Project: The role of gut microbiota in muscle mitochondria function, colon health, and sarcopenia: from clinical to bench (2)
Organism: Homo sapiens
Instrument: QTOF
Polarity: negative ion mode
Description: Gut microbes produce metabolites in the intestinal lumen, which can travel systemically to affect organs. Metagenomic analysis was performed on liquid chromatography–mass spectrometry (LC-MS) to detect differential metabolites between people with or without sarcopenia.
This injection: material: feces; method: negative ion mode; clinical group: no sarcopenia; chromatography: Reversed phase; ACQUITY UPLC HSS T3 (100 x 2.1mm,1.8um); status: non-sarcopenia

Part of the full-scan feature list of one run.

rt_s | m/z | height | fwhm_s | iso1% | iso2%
489 | 496.219 | 6.1e2 | 4 | - | -
489 | 101.002 | 4.7e2 | 15 | - | -
489 | 558.210 | 3.5e2 | 3 | - | -
489 | 578.177 | 2.7e2 | 2 | - | -
490 | 520.264 | 6.3e2 | 4 | - | -
490 | 501.256 | 4.1e2 | 2 | - | -
490 | 602.198 | 3.8e2 | 3 | - | -
490 | 536.229 | 5.9e2 | 4 | - | -
491 | 176.837 | 3.0e2 | 7 | - | -
491 | 102.924 | 2.5e2 | 6 | - | -
492 | 199.902 | 5.2e2 | 27 | - | -
493 | 309.206 | 6.0e2 | 3 | - | -
493 | 277.769 | 3.3e2 | 6 | - | -
493 | 145.865 | 3.2e2 | 9 | - | -
494 | 201.905 | 3.2e2 | 13 | - | -
494 | 198.907 | 5.1e2 | 5 | - | -
494 | 216.853 | 2.7e2 | 4 | - | -
495 | 357.170 | 6.8e2 | 2 | - | -
495 | 509.292 | 3.0e2 | 3 | - | -
495 | 199.170 | 5.4e2 | 10 | - | -
495 | 119.947 | 4.3e2 | 15 | - | -
495 | 186.158 | 2.4e2 | 3 | - | -
496 | 160.935 | 3.3e2 | 6 | - | -
496 | 473.287 | 6.4e2 | 5 | - | -
496 | 477.228 | 3.3e2 | 4 | - | -
497 | 531.201 | 5.3e2 | 3 | - | -
497 | 573.194 | 6.1e2 | 4 | - | -
497 | 516.148 | 5.3e2 | 2 | - | -
497 | 555.222 | 4.0e2 | 2 | - | -
497 | 539.244 | 3.3e2 | 3 | - | -
498 | 576.187 | 1.0e3 | 3 | 45 | -
498 | 554.123 | 8.4e2 | 4 | 33 | 41
498 | 884.516 | 4.2e2 | 2 | - | -
498 | 511.233 | 4.2e2 | 3 | - | -
498 | 212.910 | 2.6e2 | 4 | - | -
498 | 279.233 | 4.7e2 | 7 | - | -
498 | 323.221 | 4.1e2 | 6 | - | -
498 | 575.189 | 3.9e2 | 2 | - | -
498 | 518.145 | 3.5e2 | 2 | - | -
499 | 487.271 | 4.0e2 | 3 | - | -
499 | 434.266 | 3.8e2 | 2 | - | -
499 | 422.265 | 3.3e2 | 2 | - | -
500 | 850.608 | 3.7e2 | 2 | - | -
500 | 497.293 | 3.2e2 | 5 | - | -
501 | 522.317 | 1.1e3 | 5 | - | -
501 | 489.193 | 8.0e2 | 3 | - | -
501 | 779.543 | 7.2e2 | 3 | - | -
501 | 892.587 | 4.9e2 | 3 | 72 | -
501 | 597.176 | 4.5e2 | 3 | - | -
501 | 435.330 | 1.1e3 | 4 | - | -
501 | 896.664 | 1.0e3 | 3 | 53 | -
501 | 895.659 | 9.9e2 | 3 | - | -
501 | 534.266 | 9.7e2 | 3 | - | -
501 | 534.303 | 9.3e2 | 4 | 54 | -
501 | 498.325 | 6.3e2 | 3 | - | -
502 | 378.248 | 1.1e3 | 3 | - | -
502 | 351.230 | 6.5e2 | 3 | - | -
502 | 599.174 | 4.6e2 | 2 | - | -
502 | 171.139 | 5.3e2 | 7 | - | -
502 | 503.262 | 4.7e2 | 2 | - | -
502 | 576.252 | 4.1e2 | 4 | - | -
502 | 519.341 | 3.7e2 | 3 | - | -
502 | 494.294 | 6.9e2 | 6 | - | -
502 | 518.338 | 6.2e2 | 4 | - | -
502 | 495.297 | 4.5e2 | 5 | - | -
503 | 211.000 | 2.7e2 | 4 | - | -
504 | 634.888 | 3.1e2 | 9 | - | -
504 | 476.276 | 3.1e2 | 3 | - | -
504 | 102.924 | 2.6e2 | 4 | - | -
505 | 482.294 | 3.6e2 | 3 | - | -
505 | 101.925 | 3.3e2 | 2 | - | -
505 | 145.865 | 3.1e2 | 4 | - | -
506 | 219.845 | 6.5e2 | 16 | - | -
506 | 199.902 | 5.0e2 | 7 | - | -
506 | 143.868 | 3.2e2 | 4 | - | -
506 | 138.019 | 2.8e2 | 4 | - | -
506 | 211.946 | 7.1e2 | 15 | - | -
506 | 768.861 | 3.7e2 | 53 | - | -
506 | 270.974 | 2.8e2 | 3 | - | -
507 | 218.876 | 6.4e2 | 33 | - | -
507 | 172.884 | 4.7e2 | 31 | - | -
507 | 265.216 | 5.6e2 | 2 | - | -
507 | 170.887 | 5.5e2 | 27 | - | -
508 | 309.206 | 5.8e2 | 5 | - | -
508 | 257.819 | 6.6e2 | 16 | - | -
508 | 244.199 | 4.7e2 | 21 | - | -
508 | 422.265 | 4.4e2 | 2 | - | -
509 | 552.200 | 5.6e2 | 3 | - | -
509 | 195.933 | 5.1e2 | 17 | - | -
509 | 243.790 | 4.6e2 | 16 | - | -
509 | 216.880 | 1.0e3 | 17 | - | -
509 | 255.232 | 6.2e2 | 4 | - | -
509 | 449.326 | 5.3e2 | 3 | - | -
509 | 277.769 | 3.4e2 | 4 | - | -
510 | 523.235 | 4.3e2 | 4 | - | -
511 | 225.926 | 1.1e3 | 17 | - | -
511 | 255.821 | 6.7e2 | 16 | - | -
511 | 513.324 | 3.3e2 | 9 | - | -
511 | 516.306 | 2.9e2 | 3 | - | -
511 | 538.326 | 2.4e2 | 5 | - | -
511 | 210.949 | 7.0e2 | 15 | - | -
511 | 241.793 | 6.9e2 | 18 | - | -
511 | 770.860 | 3.6e2 | 31 | - | -
512 | 241.180 | 8.6e2 | 24 | - | -
512 | 216.854 | 4.4e2 | 17 | - | -
512 | 101.925 | 4.3e2 | 5 | - | -
512 | 143.868 | 2.8e2 | 6 | - | -
512 | 515.303 | 8.3e2 | 7 | - | -
513 | 59.015 | 6.4e2 | 54 | - | -
513 | 191.858 | 3.2e2 | 3 | - | -
513 | 279.767 | 3.1e2 | 10 | - | -
513 | 102.924 | 3.4e2 | 7 | - | -
514 | 192.958 | 5.7e2 | 18 | - | -
514 | 221.842 | 4.5e2 | 14 | - | -
514 | 284.931 | 4.4e2 | 28 | - | -
515 | 277.770 | 3.1e2 | 5 | - | -
515 | 500.912 | 3.2e2 | 21 | - | -
515 | 145.865 | 2.6e2 | 5 | - | -
516 | 204.970 | 2.6e2 | 2 | - | -
516 | 143.991 | 3.0e2 | 11 | - | -
517 | 198.907 | 4.3e2 | 15 | - | -
518 | 479.245 | 6.2e2 | 5 | - | -
518 | 271.227 | 5.9e2 | 5 | - | -
518 | 415.279 | 4.7e2 | 2 | - | -
518 | 247.892 | 3.2e2 | 10 | - | -
519 | 293.248 | 3.3e2 | 3 | - | -
520 | 510.234 | 5.6e2 | 4 | - | -
520 | 592.195 | 3.3e2 | 3 | - | -
521 | 927.541 | 5.9e2 | 3 | - | -
521 | 550.245 | 4.9e2 | 4 | - | -
521 | 102.924 | 3.6e2 | 10 | - | -
521 | 60.988 | 3.3e2 | 19 | - | -
521 | 295.227 | 3.0e2 | 2 | - | -
522 | 534.278 | 4.0e2 | 3 | - | -
522 | 159.939 | 3.3e2 | 19 | - | -
522 | 311.222 | 5.4e2 | 7 | - | -
524 | 143.991 | 2.8e2 | 6 | - | -
524 | 141.017 | 1.0e3 | 76 | - | -
524 | 210.999 | 3.1e2 | 4 | - | -
526 | 160.936 | 4.2e2 | 47 | - | -
526 | 554.344 | 9.2e2 | 4 | - | -
526 | 530.298 | 3.7e2 | 2 | - | -
527 | 481.261 | 7.6e2 | 6 | 50 | -
527 | 557.318 | 7.2e2 | 4 | - | -
527 | 497.293 | 4.9e2 | 7 | - | -
527 | 255.821 | 4.0e2 | 16 | - | -
527 | 194.989 | 2.8e2 | 3 | - | -
528 | 210.949 | 5.2e2 | 31 | - | -
528 | 197.190 | 4.3e2 | 41 | - | -
528 | 478.292 | 3.3e2 | 3 | - | -
528 | 213.186 | 3.2e2 | 8 | - | -
529 | 201.025 | 6.8e2 | 43 | - | -
529 | 195.933 | 4.0e2 | 17 | - | -
529 | 467.245 | 7.9e2 | 6 | - | -
529 | 373.274 | 7.1e2 | 2 | - | -
530 | 198.907 | 4.3e2 | 12 | - | -
530 | 211.946 | 7.2e2 | 11 | - | -
531 | 323.221 | 4.8e2 | 7 | - | -
531 | 143.868 | 2.5e2 | 3 | - | -
533 | 555.170 | 4.8e2 | 6 | - | -
534 | 477.228 | 9.8e2 | 6 | 30 | -
534 | 540.222 | 6.7e2 | 7 | - | -
534 | 279.233 | 3.9e2 | 6 | - | -
535 | 355.263 | 5.4e2 | 22 | - | -
535 | 556.184 | 2.7e2 | 4 | - | -
536 | 60.988 | 3.6e2 | 12 | - | -
536 | 210.999 | 2.4e2 | 4 | - | -
537 | 770.861 | 4.3e2 | 39 | - | -
538 | 114.949 | 3.0e2 | 20 | - | -
538 | 201.802 | 3.4e2 | 8 | - | -
539 | 185.154 | 5.0e2 | 5 | - | -
539 | 578.217 | 4.2e2 | 2 | - | -
539 | 243.790 | 4.0e2 | 23 | - | -
540 | 248.902 | 2.5e2 | 4 | - | -
540 | 226.977 | 2.9e2 | 6 | - | -
542 | 436.282 | 6.3e2 | 3 | - | -
542 | 101.002 | 5.2e2 | 79 | - | -
543 | 255.196 | 4.9e2 | 68 | - | -
543 | 200.173 | 2.8e2 | 4 | - | -
544 | 269.212 | 5.3e2 | 9 | - | -
544 | 143.991 | 3.6e2 | 4 | - | -
544 | 60.988 | 3.5e2 | 5 | - | -
544 | 466.293 | 6.2e2 | 7 | - | -
545 | 82.954 | 3.5e2 | 17 | - | -
546 | 429.296 | 4.9e2 | 5 | - | -
546 | 102.924 | 3.2e2 | 3 | - | -
547 | 226.978 | 3.4e2 | 3 | - | -
547 | 211.170 | 2.9e2 | 4 | - | -
548 | 345.243 | 8.4e2 | 25 | - | -
549 | 243.790 | 2.8e2 | 5 | - | -
549 | 194.989 | 2.7e2 | 3 | - | -
550 | 371.258 | 5.5e2 | 2 | - | -
551 | 160.936 | 3.6e2 | 7 | - | -
553 | 786.837 | 3.8e2 | 6 | - | -
554 | 466.292 | 4.5e2 | 4 | - | -
554 | 226.978 | 3.5e2 | 14 | - | -
554 | 482.251 | 4.3e2 | 7 | - | -
555 | 337.238 | 5.2e2 | 4 | - | -
555 | 333.218 | 4.4e2 | 2 | - | -
556 | 515.207 | 3.4e2 | 2 | - | -
556 | 460.266 | 1.1e3 | 4 | 28 | -
556 | 435.310 | 7.3e2 | 4 | - | -
556 | 471.276 | 3.9e2 | 3 | - | -
556 | 138.019 | 3.7e2 | 9 | - | -
556 | 773.567 | 3.3e2 | 2 | - | -
557 | 197.962 | 6.0e2 | 27 | - | -
557 | 433.247 | 5.7e2 | 3 | - | -
557 | 457.292 | 7.0e2 | 5 | - | -
558 | 462.297 | 7.5e2 | 3 | - | -
559 | 265.216 | 7.7e2 | 5 | - | -
559 | 431.279 | 3.6e2 | 2 | - | -
560 | 199.902 | 3.4e2 | 4 | - | -
560 | 194.989 | 3.1e2 | 4 | - | -
560 | 612.894 | 2.4e2 | 3 | - | -
561 | 571.334 | 1.0e3 | 5 | - | -
561 | 568.359 | 9.0e2 | 5 | 40 | -
561 | 626.274 | 6.3e2 | 4 | - | -
561 | 544.314 | 4.7e2 | 4 | - | -
561 | 507.311 | 2.5e2 | 4 | - | -
562 | 245.895 | 9.9e2 | 20 | - | -
562 | 101.925 | 4.1e2 | 37 | - | -
563 | 627.275 | 2.7e2 | 3 | - | -
563 | 877.471 | 4.5e2 | 3 | - | -
563 | 269.211 | 3.8e2 | 27 | - | -
564 | 197.906 | 5.9e2 | 13 | - | -
567 | 138.019 | 3.1e2 | 7 | - | -
568 | 211.946 | 2.9e2 | 4 | - | -
569 | 255.791 | 3.0e2 | 3 | - | -
569 | 201.803 | 2.5e2 | 4 | - | -
569 | 101.925 | 3.7e2 | 56 | - | -
570 | 199.850 | 3.5e2 | 21 | - | -
571 | 612.893 | 3.1e2 | 9 | - | -
572 | 507.311 | 3.3e2 | 4 | - | -
573 | 201.906 | 7.0e2 | 27 | - | -
574 | 138.019 | 3.7e2 | 2 | - | -
574 | 249.962 | 2.6e2 | 2 | - | -
575 | 256.845 | 4.5e2 | 9 | - | -
575 | 164.837 | 3.5e2 | 9 | - | -
575 | 201.024 | 3.3e2 | 4 | - | -
576 | 786.838 | 2.9e2 | 4 | - | -
577 | 249.963 | 3.9e2 | 3 | - | -
577 | 174.967 | 2.8e2 | 5 | - | -
578 | 295.227 | 4.3e2 | 13 | - | -
580 | 279.232 | 4.9e2 | 6 | - | -
580 | 538.326 | 5.4e2 | 9 | - | -
581 | 253.793 | 4.9e2 | 21 | - | -
581 | 281.247 | 7.9e2 | 10 | - | -
581 | 227.201 | 5.0e2 | 12 | - | -
582 | 236.816 | 3.6e2 | 6 | - | -
584 | 457.291 | 5.0e2 | 6 | - | -
584 | 97.931 | 6.2e2 | 82 | - | -
584 | 212.910 | 5.5e2 | 112 | - | -
585 | 773.566 | 8.8e2 | 3 | 56 | -
585 | 473.219 | 7.9e2 | 2 | - | -
585 | 433.247 | 6.9e2 | 5 | - | -
585 | 515.206 | 5.2e2 | 4 | - | -
585 | 436.313 | 1.1e3 | 6 | - | -
585 | 560.191 | 7.6e2 | 3 | - | -
585 | 555.297 | 6.8e2 | 3 | - | -
585 | 463.180 | 4.7e2 | 2 | - | -
586 | 82.954 | 3.0e2 | 6 | - | -
586 | 435.245 | 3.8e2 | 4 | - | -
588 | 141.016 | 3.9e2 | 6 | - | -
588 | 295.264 | 4.7e2 | 5 | - | -
588 | 213.185 | 4.1e2 | 2 | - | -
588 | 279.232 | 2.8e2 | 3 | - | -
589 | 59.015 | 3.3e2 | 4 | - | -
589 | 311.167 | 2.5e2 | 4 | - | -
589 | 249.962 | 4.0e2 | 12 | - | -
590 | 381.261 | 1.1e3 | 5 | - | -
590 | 103.977 | 8.5e2 | 42 | - | -
590 | 768.861 | 4.4e2 | 199 | - | -
591 | 621.504 | 7.0e2 | 3 | - | -
591 | 435.232 | 4.5e2 | 4 | - | -
591 | 439.176 | 3.7e2 | 2 | - | -
591 | 256.845 | 3.2e2 | 9 | - | -
591 | 399.183 | 3.9e2 | 3 | - | -
592 | 357.216 | 8.3e2 | 4 | - | -
593 | 235.820 | 2.6e2 | 4 | - | -
593 | 174.967 | 3.5e2 | 9 | - | -
595 | 458.250 | 6.8e2 | 4 | - | -
595 | 473.199 | 4.8e2 | 2 | - | -
595 | 433.294 | 4.2e2 | 5 | - | -
597 | 455.276 | 3.5e2 | 4 | - | -
599 | 786.839 | 2.7e2 | 4 | - | -
600 | 141.016 | 4.5e2 | 17 | - | -
600 | 311.168 | 2.8e2 | 6 | - | -
601 | 59.015 | 3.7e2 | 8 | - | -
601 | 101.002 | 3.1e2 | 7 | - | -
603 | 293.248 | 3.2e2 | 6 | - | -
605 | 227.201 | 7.0e2 | 16 | - | -
605 | 254.793 | 3.2e2 | 4 | - | -
605 | 255.791 | 7.7e2 | 7 | - | -
605 | 333.219 | 6.6e2 | 3 | - | -
606 | 253.794 | 1.1e3 | 9 | - | -
606 | 155.865 | 7.8e2 | 36 | - | -
607 | 213.186 | 5.3e2 | 3 | - | -
608 | 256.845 | 3.8e2 | 21 | - | -
610 | 271.227 | 4.1e2 | 3 | - | -
614 | 507.313 | 1.1e3 | 8 | 37 | -
616 | 371.257 | 5.8e2 | 3 | - | -
616 | 786.839 | 3.3e2 | 10 | - | -
617 | 253.793 | 1.0e3 | 18 | - | -
617 | 82.954 | 2.4e2 | 4 | - | -
617 | 481.297 | 3.9e2 | 21 | - | -
619 | 217.854 | 3.8e2 | 11 | - | -
621 | 174.966 | 3.6e2 | 10 | - | -
623 | 256.846 | 3.2e2 | 4 | - | -
625 | 217.854 | 3.4e2 | 6 | - | -
625 | 249.963 | 4.6e2 | 40 | - | -
627 | 786.839 | 3.3e2 | 18 | - | -
631 | 1036.991 | 6.9e2 | 229 | - | -
631 | 227.201 | 4.1e2 | 2 | - | -
631 | 96.959 | 2.7e2 | 4 | - | -
633 | 373.274 | 5.3e2 | 2 | - | -
634 | 235.820 | 4.0e2 | 13 | - | -
634 | 174.967 | 3.0e2 | 2 | - | -
635 | 271.227 | 6.8e2 | 3 | - | -
636 | 156.944 | 4.4e2 | 20 | - | -
636 | 160.938 | 3.4e2 | 7 | - | -
638 | 227.201 | 4.8e2 | 3 | - | -
638 | 101.925 | 4.0e2 | 13 | - | -
640 | 612.893 | 4.7e2 | 156 | - | -
642 | 103.977 | 3.3e2 | 7 | - | -
644 | 599.365 | 6.7e2 | 13 | - | -
649 | 311.168 | 8.4e2 | 19 | - | -
649 | 483.240 | 3.4e2 | 3 | - | -
649 | 155.865 | 3.3e2 | 5 | - | -
650 | 325.183 | 3.4e2 | 6 | - | -
652 | 160.938 | 2.5e2 | 4 | - | -
653 | 253.793 | 5.2e2 | 15 | - | -
653 | 255.791 | 3.8e2 | 7 | - | -
653 | 155.865 | 3.5e2 | 6 | - | -
656 | 114.990 | 3.6e2 | 6 | - | -
656 | 190.944 | 2.8e2 | 2 | - | -
657 | 241.216 | 1.0e3 | 4 | - | -
657 | 199.850 | 5.6e2 | 92 | - | -
658 | 236.816 | 6.9e2 | 31 | - | -
660 | 235.820 | 4.5e2 | 29 | - | -
662 | 138.890 | 4.7e2 | 5 | - | -
663 | 113.926 | 4.5e2 | 31 | - | -
663 | 159.919 | 4.3e2 | 30 | - | -
663 | 160.939 | 3.4e2 | 4 | - | -
663 | 84.938 | 3.3e2 | 3 | - | -
663 | 365.245 | 9.5e2 | 3 | - | -
663 | 279.232 | 8.7e2 | 4 | - | -
663 | 97.931 | 4.5e2 | 15 | - | -
664 | 162.913 | 6.5e2 | 38 | - | -
664 | 174.966 | 3.6e2 | 20 | - | -
664 | 786.838 | 3.1e2 | 15 | - | -
664 | 156.944 | 5.0e2 | 25 | - | -
665 | 195.810 | 2.9e2 | 5 | - | -
666 | 248.904 | 4.3e2 | 4 | - | -
667 | 258.863 | 5.7e2 | 32 | - | -
670 | 628.870 | 2.7e2 | 3 | - | -
671 | 481.297 | 1.1e3 | 20 | 34 | -
674 | 253.793 | 6.3e2 | 8 | - | -
674 | 255.791 | 4.5e2 | 5 | - | -
674 | 153.868 | 5.2e2 | 12 | - | -
676 | 155.865 | 3.8e2 | 5 | - | -
677 | 983.989 | 3.5e2 | 31 | - | -
680 | 113.926 | 2.7e2 | 4 | - | -
681 | 325.183 | 7.9e2 | 25 | - | -
683 | 293.178 | 3.8e2 | 4 | - | -
684 | 469.911 | 2.8e2 | 3 | - | -
685 | 146.966 | 4.1e2 | 32 | - | -
686 | 339.199 | 4.2e2 | 18 | - | -
687 | 786.838 | 3.3e2 | 17 | - | -
687 | 520.908 | 9.7e2 | 176 | - | -
689 | 199.851 | 3.4e2 | 5 | - | -
690 | 469.910 | 3.1e2 | 3 | - | -
693 | 113.926 | 3.0e2 | 3 | - | -
694 | 500.912 | 5.6e2 | 188 | - | -
695 | 469.911 | 2.7e2 | 5 | - | -
696 | 160.938 | 3.3e2 | 5 | - | -
697 | 339.199 | 3.6e2 | 4 | - | -
698 | 529.866 | 6.5e2 | 157 | - | -
702 | 282.251 | 5.0e2 | 12 | - | -
702 | 160.939 | 3.6e2 | 5 | - | -
703 | 236.816 | 3.1e2 | 2 | - | -
703 | 299.906 | 3.0e2 | 4 | - | -
705 | 174.967 | 3.7e2 | 25 | - | -
706 | 114.990 | 3.7e2 | 64 | - | -
708 | 786.838 | 3.3e2 | 21 | - | -
709 | 299.906 | 2.5e2 | 5 | - | -
711 | 249.963 | 5.0e2 | 92 | - | -
711 | 393.277 | 4.9e2 | 3 | - | -
712 | 268.953 | 8.6e2 | 156 | - | -
712 | 634.888 | 5.9e2 | 167 | - | -
713 | 363.941 | 9.4e2 | 125 | - | -
713 | 226.977 | 7.9e2 | 83 | - | -
713 | 325.184 | 3.2e2 | 3 | - | -
714 | 364.937 | 7.2e2 | 152 | - | -
717 | 284.931 | 6.6e2 | 120 | - | -
717 | 204.970 | 6.3e2 | 126 | - | -
717 | 955.967 | 2.7e2 | 6 | - | -
718 | 770.861 | 4.5e2 | 162 | - | -
718 | 628.871 | 2.9e2 | 9 | - | -
718 | 110.984 | 9.5e2 | 164 | - | -
719 | 499.915 | 5.9e2 | 109 | - | -
